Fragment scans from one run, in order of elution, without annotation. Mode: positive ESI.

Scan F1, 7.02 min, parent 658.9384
89.063 (54), 102.071 (16), 121.069 (38), 124.086 (18), 133.091 (100), 144.083 (33), 147.086 (18), 149.100 (17), 165.097 (22), 166.097 (21), 177.119 (47), 221.145 (15), 247.214 (60), 248.218 (13), 291.241 (42), 363.263 (20), 407.218 (18), 451.246 (21)

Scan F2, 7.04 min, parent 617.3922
89.063 (6), 121.069 (4), 133.091 (9), 144.082 (3), 165.097 (3), 166.097 (2), 177.118 (5), 184.080 (4), 247.214 (6), 291.241 (4), 319.236 (4), 407.216 (2), 451.247 (2), 540.023 (3), 614.382 (15), 614.883 (11), 615.384 (6), 617.391 (100)

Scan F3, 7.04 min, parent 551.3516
85.105 (1), 89.063 (6), 121.069 (5), 133.090 (8), 144.082 (2), 147.085 (2), 165.096 (2), 177.118 (4), 247.214 (5), 291.242 (2), 407.218 (3), 451.246 (3), 495.271 (2), 548.340 (17), 548.841 (14), 549.343 (7), 549.843 (2), 551.349 (100)

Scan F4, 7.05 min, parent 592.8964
87.047 (14), 89.063 (66), 102.071 (14), 121.069 (52), 124.085 (23), 133.090 (100), 144.082 (30), 147.085 (22), 149.102 (21), 165.095 (23), 166.096 (22), 177.118 (53), 221.145 (13), 247.214 (74), 291.242 (39), 407.217 (23), 451.245 (29), 495.274 (15)

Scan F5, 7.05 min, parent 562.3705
89.064 (81), 121.069 (67), 125.100 (37), 133.090 (100), 147.086 (40), 149.065 (94), 163.080 (98), 177.119 (44), 189.118 (54), 227.135 (89), 247.212 (73), 291.243 (41), 347.121 (34), 371.255 (48), 407.215 (41), 445.199 (37), 451.247 (64), 495.274 (48)

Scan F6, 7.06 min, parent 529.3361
89.063 (7), 121.069 (7), 133.091 (8), 135.085 (2), 147.086 (3), 149.101 (2), 165.098 (3), 177.118 (4), 233.083 (2), 247.213 (7), 291.241 (2), 407.218 (3), 451.246 (3), 526.326 (22), 526.828 (16), 527.328 (8), 527.829 (3), 529.335 (100)

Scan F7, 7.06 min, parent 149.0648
77.042 (20), 95.053 (18), 105.039 (100), 106.043 (7), 149.066 (17)

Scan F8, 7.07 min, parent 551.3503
89.063 (8), 121.069 (7), 124.086 (3), 133.090 (9), 144.082 (2), 147.085 (4), 149.102 (3), 165.097 (2), 177.119 (4), 247.215 (5), 291.242 (2), 407.219 (4), 451.243 (4), 548.341 (18), 548.843 (14), 549.343 (9), 549.671 (2), 551.350 (100)

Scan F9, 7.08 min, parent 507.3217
89.063 (7), 102.072 (2), 121.069 (11), 133.090 (10), 147.085 (3), 149.100 (2), 177.117 (4), 207.060 (2), 247.214 (8), 277.104 (3), 407.217 (3), 451.243 (5), 495.275 (4), 504.312 (25), 504.814 (22), 505.314 (15), 505.816 (2), 507.321 (100)

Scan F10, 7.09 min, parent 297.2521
71.089 (4), 81.073 (17), 93.073 (11), 95.089 (29), 97.103 (5), 107.089 (7), 109.105 (17), 121.105 (10), 135.122 (8), 141.133 (7), 151.154 (4), 153.133 (5), 169.164 (38), 183.144 (100), 184.148 (13), 215.029 (4), 251.246 (14), 252.247 (4)

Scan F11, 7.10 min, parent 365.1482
107.090 (5), 195.106 (5), 197.015 (5), 243.112 (6), 363.263 (24), 365.149 (100)

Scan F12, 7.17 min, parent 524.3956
86.101 (4), 104.112 (27), 125.005 (6), 133.091 (2), 184.082 (100), 185.086 (5), 258.121 (4), 339.306 (3), 341.323 (4), 506.386 (4), 521.334 (7), 522.337 (5), 524.396 (21)

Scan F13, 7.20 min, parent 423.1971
105.040 (4), 133.096 (2), 142.070 (1), 162.990 (2), 179.116 (1), 180.999 (3), 207.063 (2), 265.266 (2), 301.155 (32), 302.157 (6), 335.207 (2), 353.216 (4), 371.228 (10), 372.228 (2), 419.250 (1), 420.299 (28), 421.301 (9), 423.197 (100)

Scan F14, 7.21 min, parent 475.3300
89.063 (7), 112.034 (5), 133.092 (12), 177.119 (5), 217.137 (7), 223.060 (5), 251.093 (4), 303.196 (9), 322.240 (8), 322.747 (4), 359.232 (4), 377.233 (3), 472.321 (38), 472.820 (24), 473.324 (10), 473.366 (34), 473.826 (4), 475.330 (100)

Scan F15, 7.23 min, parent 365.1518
95.089 (5), 163.035 (7), 181.045 (8), 207.065 (9), 233.081 (6), 243.112 (16), 251.090 (17), 252.097 (7), 277.109 (14), 303.199 (11), 321.144 (12), 340.231 (5), 340.738 (6), 362.250 (15), 362.747 (21), 363.256 (7), 365.153 (100)

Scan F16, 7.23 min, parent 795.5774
89.064 (1), 133.092 (1), 792.631 (1), 793.563 (1), 795.578 (100)

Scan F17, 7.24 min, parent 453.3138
85.106 (3), 89.064 (13), 133.093 (13), 144.085 (4), 177.120 (5), 207.063 (4), 227.112 (4), 233.082 (3), 251.092 (12), 277.109 (10), 296.706 (4), 303.198 (5), 428.285 (4), 450.303 (59), 450.806 (45), 451.309 (11), 451.805 (4), 453.314 (100)

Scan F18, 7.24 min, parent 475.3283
89.065 (8), 112.034 (13), 131.007 (7), 133.091 (11), 149.017 (7), 217.137 (22), 223.059 (13), 285.187 (7), 303.198 (24), 322.241 (30), 322.743 (10), 359.228 (18), 377.236 (9), 472.319 (39), 472.822 (26), 473.321 (14), 473.366 (45), 475.328 (100)

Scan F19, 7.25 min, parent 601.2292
89.064 (3), 133.092 (3), 163.081 (1), 177.119 (1), 233.051 (1), 233.088 (24), 234.091 (3), 261.122 (2), 261.235 (1), 341.321 (1), 365.151 (2), 381.111 (28), 382.114 (6), 421.140 (1), 479.188 (15), 480.193 (4), 599.381 (2), 601.230 (100)

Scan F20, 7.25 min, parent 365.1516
105.039 (8), 161.072 (5), 163.035 (6), 207.062 (9), 233.080 (13), 234.084 (5), 243.112 (6), 251.093 (21), 277.105 (17), 340.733 (8), 362.248 (25), 362.750 (49), 363.268 (5), 365.152 (100)

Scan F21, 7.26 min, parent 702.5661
85.105 (11), 89.064 (48), 99.121 (6), 117.096 (7), 127.154 (7), 133.091 (100), 134.094 (7), 177.120 (59), 221.147 (15), 227.247 (7), 265.176 (8), 271.273 (7), 315.304 (10), 365.151 (8), 503.328 (10), 685.539 (33), 686.546 (9), 702.565 (50)

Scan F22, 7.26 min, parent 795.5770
133.092 (1), 184.083 (1), 793.560 (1), 795.578 (100)

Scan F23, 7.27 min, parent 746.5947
71.091 (6), 85.105 (8), 89.064 (40), 113.138 (8), 117.096 (7), 127.155 (9), 133.092 (100), 134.095 (8), 175.104 (7), 177.120 (50), 184.081 (9), 221.147 (14), 271.274 (8), 315.301 (9), 547.357 (7), 729.568 (18), 730.570 (12), 746.594 (55)

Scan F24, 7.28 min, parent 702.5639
85.106 (13), 89.064 (52), 113.137 (9), 117.096 (8), 131.074 (6), 133.091 (100), 177.119 (55), 178.122 (7), 183.217 (5), 184.081 (6), 221.147 (16), 265.175 (7), 315.302 (11), 365.146 (9), 503.331 (11), 685.537 (27), 686.541 (10), 702.563 (47)

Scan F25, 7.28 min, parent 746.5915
85.105 (9), 89.064 (35), 113.137 (7), 117.096 (12), 127.153 (8), 133.091 (100), 175.103 (6), 177.119 (51), 178.123 (7), 184.081 (16), 221.147 (16), 271.273 (8), 309.202 (6), 315.303 (9), 547.353 (7), 729.563 (34), 730.568 (10), 746.591 (63)

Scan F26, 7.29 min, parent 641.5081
71.089 (9), 85.106 (15), 87.046 (6), 89.064 (64), 111.122 (6), 117.095 (7), 133.091 (100), 134.095 (7), 177.119 (47), 184.080 (40), 221.148 (9), 305.261 (5), 337.119 (10), 406.276 (6), 459.295 (6), 638.428 (6), 639.430 (31), 641.516 (5)

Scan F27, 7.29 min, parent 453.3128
71.090 (3), 73.033 (4), 89.064 (12), 133.092 (19), 149.066 (3), 177.119 (5), 207.064 (6), 223.068 (3), 233.078 (4), 251.088 (6), 277.102 (4), 333.208 (4), 355.233 (3), 428.286 (7), 450.304 (55), 450.804 (48), 451.306 (12), 453.312 (100)

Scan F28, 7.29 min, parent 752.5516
751.547 (100), 752.551 (38)

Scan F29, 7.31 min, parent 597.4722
85.104 (21), 87.048 (5), 89.062 (62), 99.119 (6), 113.137 (4), 117.092 (6), 127.152 (5), 131.074 (4), 133.089 (100), 134.096 (5), 149.065 (5), 177.117 (43), 183.216 (5), 221.145 (7), 261.231 (4), 407.066 (7), 415.265 (6), 595.396 (19)

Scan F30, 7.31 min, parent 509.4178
71.090 (9), 85.103 (29), 87.046 (8), 89.063 (73), 90.065 (8), 117.093 (6), 133.090 (100), 134.093 (10), 144.078 (5), 177.116 (31), 195.127 (6), 283.183 (5), 289.171 (8), 327.211 (10), 328.214 (6), 333.195 (9), 340.225 (7), 507.342 (73)

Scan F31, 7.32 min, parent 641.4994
71.088 (5), 85.104 (12), 87.048 (6), 89.063 (47), 97.105 (5), 117.093 (8), 131.073 (6), 133.090 (100), 134.093 (8), 177.117 (45), 184.078 (59), 185.083 (4), 221.143 (10), 265.172 (4), 315.298 (4), 459.290 (5), 638.420 (8), 639.421 (12)

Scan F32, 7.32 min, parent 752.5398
751.537 (100), 752.541 (39)

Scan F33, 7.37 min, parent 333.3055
89.062 (7), 91.057 (5), 105.034 (24), 106.037 (5), 149.063 (100), 150.065 (13), 151.097 (5), 215.028 (7), 327.191 (4)

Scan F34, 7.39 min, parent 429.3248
80.057 (1), 89.062 (2), 133.088 (2), 163.033 (1), 189.044 (1), 207.058 (2), 225.069 (1), 251.084 (3), 274.181 (1), 277.100 (2), 337.174 (1), 406.265 (2), 406.767 (1), 429.326 (100)

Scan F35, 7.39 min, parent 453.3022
71.088 (4), 89.061 (22), 102.069 (4), 133.088 (18), 177.115 (6), 207.058 (7), 233.072 (7), 251.083 (9), 277.102 (9), 296.199 (9), 365.153 (3), 415.279 (3), 428.277 (8), 428.784 (7), 450.292 (81), 450.794 (54), 451.296 (17), 453.301 (100)

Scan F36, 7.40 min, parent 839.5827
89.061 (1), 133.088 (1), 177.115 (1), 184.076 (1), 835.626 (1), 836.628 (1), 839.583 (100)

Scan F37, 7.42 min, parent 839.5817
89.062 (1), 133.088 (1), 177.116 (1), 184.076 (1), 501.268 (1), 835.621 (1), 836.635 (1), 839.583 (100)

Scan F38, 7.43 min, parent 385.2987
161.069 (11), 163.029 (10), 181.041 (11), 183.081 (8), 189.045 (8), 205.095 (9), 207.056 (26), 225.068 (10), 230.158 (6), 233.075 (19), 251.085 (37), 277.101 (35), 303.115 (8), 321.127 (15), 362.237 (23), 362.740 (14), 365.155 (12), 385.297 (100)

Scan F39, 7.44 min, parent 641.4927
85.103 (4), 89.062 (19), 117.092 (3), 127.150 (2), 133.088 (28), 134.093 (2), 177.115 (15), 183.214 (3), 325.204 (100), 326.207 (19), 327.211 (2), 337.109 (67), 338.114 (15), 339.118 (3), 355.222 (3)

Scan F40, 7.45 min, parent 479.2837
89.061 (10), 109.007 (3), 133.088 (15), 137.002 (44), 147.022 (6), 175.018 (3), 177.115 (6), 191.014 (15), 193.066 (5), 200.998 (13), 219.008 (100), 220.011 (10), 237.020 (11), 275.072 (6), 283.179 (6), 293.081 (9), 349.147 (7), 477.325 (7)

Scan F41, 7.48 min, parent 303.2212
71.015 (24), 89.025 (100), 90.025 (3), 99.009 (4), 145.089 (24), 155.072 (3), 230.948 (2), 295.065 (2)

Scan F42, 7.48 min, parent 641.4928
71.089 (3), 85.104 (5), 89.062 (25), 99.120 (2), 117.093 (3), 133.088 (41), 177.115 (15), 183.214 (9), 221.143 (3), 271.268 (2), 325.204 (100), 326.207 (18), 327.210 (4), 337.110 (69), 338.113 (13), 339.116 (2), 428.278 (7), 428.781 (4)

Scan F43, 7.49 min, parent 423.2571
134.986 (12), 152.997 (47), 162.982 (35), 180.993 (100), 181.996 (4), 199.003 (16), 237.056 (5)

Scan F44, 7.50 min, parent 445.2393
177.031 (4), 179.071 (14), 259.038 (11), 287.107 (3), 315.102 (15), 333.113 (9), 343.170 (4), 371.165 (3), 389.176 (19), 390.180 (3), 443.341 (100), 445.240 (43)

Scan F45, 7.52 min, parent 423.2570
134.986 (11), 152.997 (49), 162.982 (36), 180.992 (100), 181.996 (4), 199.003 (16), 237.056 (4)

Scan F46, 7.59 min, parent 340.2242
105.036 (95), 161.066 (12), 163.030 (16), 163.076 (79), 183.081 (9), 205.093 (9), 207.057 (23), 225.070 (9), 227.104 (12), 233.069 (9), 249.122 (8), 251.085 (34), 275.191 (6), 277.099 (23), 318.209 (13), 321.122 (8), 338.110 (11), 340.223 (100)

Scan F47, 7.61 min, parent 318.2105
105.035 (35), 106.039 (10), 149.062 (63), 150.064 (49), 151.069 (9), 161.067 (20), 163.029 (18), 181.040 (17), 183.082 (9), 189.047 (18), 205.094 (16), 207.056 (34), 227.107 (18), 233.071 (23), 251.083 (40), 277.099 (27), 296.194 (10), 318.210 (100)

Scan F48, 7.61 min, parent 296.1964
119.002 (13), 145.021 (16), 148.059 (14), 161.067 (34), 163.031 (31), 181.042 (22), 183.080 (34), 189.046 (14), 205.093 (31), 207.056 (59), 225.067 (13), 233.073 (40), 251.083 (67), 252.088 (13), 252.169 (13), 274.184 (15), 277.098 (32), 296.198 (100)

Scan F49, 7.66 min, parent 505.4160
73.067 (49), 74.070 (4), 89.061 (8), 117.092 (11), 133.088 (12), 145.125 (9), 149.060 (5), 175.134 (5), 233.117 (5), 337.209 (16), 433.295 (5), 459.305 (15), 460.318 (4), 485.344 (4), 502.385 (100), 503.345 (32), 503.386 (29)

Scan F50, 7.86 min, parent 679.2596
112.030 (6), 184.075 (5), 223.054 (3), 231.146 (17), 337.108 (43), 338.112 (10), 350.262 (39), 350.764 (17), 351.266 (5), 353.271 (18), 365.140 (100), 366.144 (22), 367.146 (3), 387.248 (3), 677.487 (43)

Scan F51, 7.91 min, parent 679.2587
184.074 (2), 337.109 (48), 338.114 (10), 365.140 (100), 366.142 (20), 367.146 (3), 677.488 (32)

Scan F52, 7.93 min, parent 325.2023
184.208 (17), 186.224 (100), 187.226 (7), 197.016 (7), 215.028 (7), 325.202 (22)

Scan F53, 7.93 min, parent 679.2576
184.075 (3), 337.108 (56), 338.113 (11), 365.139 (100), 366.143 (23), 367.145 (3), 677.383 (3), 677.486 (63)

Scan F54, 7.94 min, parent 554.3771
133.089 (4), 337.108 (2), 390.263 (2), 551.375 (8), 551.637 (2), 551.880 (5), 552.371 (2), 554.378 (100)

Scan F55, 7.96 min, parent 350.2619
93.021 (9), 105.035 (13), 112.030 (23), 112.994 (7), 119.002 (4), 121.036 (4), 131.002 (28), 149.013 (42), 167.024 (25), 223.052 (17), 231.146 (5), 239.238 (4), 295.198 (10), 313.208 (51), 313.276 (5), 314.214 (12), 331.218 (100), 332.218 (21)

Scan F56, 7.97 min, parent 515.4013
112.030 (19), 131.003 (10), 149.015 (17), 167.026 (9), 223.051 (48), 231.147 (59), 240.152 (18), 313.208 (21), 313.276 (11), 331.219 (60), 332.223 (13), 350.262 (100), 350.764 (61), 351.269 (11), 387.245 (36), 388.245 (11), 405.257 (15), 515.395 (50)

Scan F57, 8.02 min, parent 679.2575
184.076 (3), 337.109 (51), 338.111 (11), 365.140 (100), 366.143 (24), 367.147 (3), 677.488 (67)

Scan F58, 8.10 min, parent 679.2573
184.075 (2), 337.108 (51), 338.110 (8), 365.140 (100), 366.142 (20), 367.144 (2), 677.467 (3)

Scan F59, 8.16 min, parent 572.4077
115.079 (8), 117.093 (27), 175.136 (9), 233.177 (14), 255.160 (6), 259.100 (5), 261.113 (39), 262.115 (7), 313.202 (7), 331.215 (7), 337.108 (100), 338.110 (9), 365.139 (30), 389.256 (6), 447.296 (23), 563.381 (12), 569.369 (8), 569.867 (5)

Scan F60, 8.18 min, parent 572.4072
73.067 (8), 99.080 (10), 108.088 (8), 117.092 (41), 175.136 (22), 255.155 (8), 261.111 (59), 313.198 (9), 331.213 (11), 337.108 (100), 338.111 (14), 365.139 (41), 366.148 (10), 389.255 (22), 447.297 (17), 505.340 (9), 563.380 (22), 569.395 (8)

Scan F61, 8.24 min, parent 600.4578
177.030 (9), 179.070 (31), 259.037 (40), 315.100 (100), 316.103 (10), 443.184 (10), 445.197 (6), 471.179 (24), 472.183 (6), 489.193 (4), 499.248 (31), 500.253 (6), 501.262 (13), 527.242 (43), 528.246 (11), 545.253 (44), 546.257 (11), 600.458 (70)

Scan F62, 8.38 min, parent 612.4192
99.011 (1), 117.092 (3), 157.104 (1), 175.136 (2), 180.989 (2), 259.038 (1), 283.264 (2), 315.099 (2), 333.110 (1), 337.110 (1), 505.354 (1), 561.246 (1), 563.371 (2), 609.332 (2), 609.412 (2), 610.349 (2), 610.407 (1), 612.420 (100)

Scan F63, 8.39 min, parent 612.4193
117.092 (3), 175.136 (2), 186.126 (1), 269.139 (1), 283.265 (2), 315.104 (1), 331.216 (1), 371.244 (1), 389.176 (2), 389.257 (2), 505.342 (2), 563.380 (2), 609.340 (3), 609.410 (3), 609.915 (2), 610.346 (1), 610.405 (1), 612.419 (100)

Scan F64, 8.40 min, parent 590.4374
79.066 (8), 87.046 (9), 99.081 (9), 108.087 (15), 115.075 (9), 117.091 (26), 118.097 (6), 157.125 (21), 175.134 (21), 180.990 (6), 265.121 (8), 337.106 (8), 338.113 (5), 379.209 (8), 411.361 (6), 533.263 (5), 587.415 (100), 588.423 (52)

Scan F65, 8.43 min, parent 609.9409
87.046 (34), 117.092 (92), 157.107 (33), 175.136 (62), 180.991 (32), 233.176 (53), 255.158 (35), 267.158 (53), 295.195 (32), 331.214 (42), 337.106 (78), 347.198 (33), 389.250 (100), 409.134 (39), 447.296 (62), 505.341 (57), 607.425 (90), 608.426 (73)

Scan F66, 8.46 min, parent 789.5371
184.075 (53), 185.079 (4), 309.279 (4), 310.284 (6), 311.293 (2), 337.108 (6), 338.111 (2), 365.146 (2), 366.145 (2), 445.239 (3), 475.324 (3), 551.321 (5), 786.614 (3), 787.521 (2), 789.540 (100)

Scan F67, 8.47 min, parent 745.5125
177.113 (1), 184.075 (8), 309.284 (2), 310.285 (3), 311.286 (1), 337.109 (2), 365.136 (2), 728.538 (1), 743.414 (1), 743.470 (2), 743.544 (1), 745.511 (100)

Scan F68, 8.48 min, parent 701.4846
117.093 (1), 184.075 (2), 309.280 (2), 310.281 (2), 311.291 (1), 337.099 (1), 339.290 (1), 340.297 (1), 365.134 (2), 407.058 (2), 467.309 (1), 699.436 (1), 701.485 (100)

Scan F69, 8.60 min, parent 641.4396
81.032 (1), 117.092 (3), 157.125 (1), 175.134 (2), 186.126 (2), 255.156 (1), 297.283 (1), 325.202 (8), 326.206 (2), 331.213 (1), 337.108 (6), 338.111 (2), 389.249 (2), 447.300 (1), 563.374 (1), 621.414 (1), 638.420 (1), 641.439 (100)

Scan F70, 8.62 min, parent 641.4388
117.091 (1), 157.108 (1), 175.134 (3), 186.124 (1), 325.202 (6), 326.203 (2), 331.209 (1), 337.106 (4), 338.110 (1), 389.255 (2), 447.295 (2), 505.337 (1), 563.378 (1), 621.429 (2), 638.432 (1), 638.931 (1), 639.398 (1), 641.440 (100)

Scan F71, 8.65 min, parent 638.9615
117.093 (49), 157.104 (22), 157.123 (13), 175.134 (46), 233.176 (23), 325.201 (100), 326.204 (14), 331.214 (13), 337.107 (51), 371.241 (17), 389.255 (26), 447.294 (33), 448.298 (12), 505.339 (33), 563.380 (24), 621.425 (23), 622.427 (13), 637.451 (31)

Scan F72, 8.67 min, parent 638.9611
99.081 (18), 115.076 (14), 117.093 (40), 175.135 (19), 186.124 (16), 233.176 (26), 325.201 (100), 326.198 (14), 331.214 (14), 337.105 (61), 389.250 (30), 447.296 (19), 505.340 (19), 563.374 (18), 621.422 (17), 635.430 (16), 636.431 (16), 637.402 (12)

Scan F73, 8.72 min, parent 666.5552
73.066 (77), 74.071 (5), 127.114 (3), 145.123 (100), 146.128 (7), 217.179 (5), 289.236 (3), 325.195 (4), 337.105 (3), 365.138 (6), 663.483 (5), 664.474 (3)

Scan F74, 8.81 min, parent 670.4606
117.093 (3), 157.104 (1), 157.126 (1), 175.134 (1), 186.124 (1), 233.176 (1), 325.194 (1), 331.209 (1), 365.142 (3), 371.244 (1), 389.256 (3), 447.295 (3), 505.336 (2), 563.379 (2), 621.418 (2), 667.421 (1), 667.529 (1), 670.461 (100)

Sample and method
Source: Homo sapiens
Acquired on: maXis
Preparation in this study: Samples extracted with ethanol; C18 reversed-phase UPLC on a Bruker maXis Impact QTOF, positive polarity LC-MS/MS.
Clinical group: healthy late preterm infant
Material: oral cavity swab
Method: C18 RP-UPLC maXis Impact positive mode
